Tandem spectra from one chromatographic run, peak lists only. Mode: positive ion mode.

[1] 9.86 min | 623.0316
125.9653	4
269.9250	5
287.9352	4
289.9312	7
290.9167	4
331.9440	9
351.9510	8
353.9472	4
373.9561	4
393.9634	20
395.9604	4
413.9702	12
415.9659	11
455.9829	18
457.9785	5
475.9898	19
477.9853	32
478.9822	4
540.0041	88
541.0056	9
558.0147	29
623.0316	100

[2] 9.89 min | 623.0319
269.9233	5
287.9348	4
289.9312	8
290.9152	4
291.9259	4
311.9371	4
331.9438	13
351.9518	8
353.9453	5
373.9575	4
393.9643	21
395.9610	4
413.9712	14
415.9668	13
455.9830	18
457.9785	6
475.9902	22
477.9850	36
540.0040	91
541.0074	8
558.0150	30
623.0316	100

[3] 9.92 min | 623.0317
269.9239	5
287.9355	5
289.9307	6
290.9152	4
291.9273	4
331.9448	12
333.9401	4
351.9517	8
353.9476	5
373.9574	4
393.9644	22
395.9585	4
413.9715	15
415.9675	14
455.9826	19
457.9789	6
475.9904	21
477.9855	35
540.0043	96
541.0078	10
558.0154	32
623.0321	100

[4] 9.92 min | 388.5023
115.9335	5
116.9451	6
133.9470	8
148.9999	100
167.0125	8
177.9607	6
327.1531	12

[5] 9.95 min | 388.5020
115.9325	16
133.0746	4
133.9462	13
149.0002	100
167.0125	11
327.1526	4
345.1834	5

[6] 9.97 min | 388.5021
115.9342	8
133.9456	7
149.0001	100
167.0126	6
206.9115	6
228.8749	5
327.1500	6
346.9821	4
386.2618	4

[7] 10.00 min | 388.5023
84.9277	6
115.9316	17
134.9412	5
148.9997	100
151.9583	6
167.0044	6
289.9689	5
309.1335	6
327.1487	5
347.1837	9

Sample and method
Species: Lyngbya sp.
Mass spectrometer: impact HD
Setting: Papua New Guinea
Shrimp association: shrimp
Latitude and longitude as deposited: 10.26 S, 150.77 E
Extract: dichloromethane-methanol (2:1)
Material: cyanobacterial biomass
Dataset: Moorena bouillonii extracts
Repository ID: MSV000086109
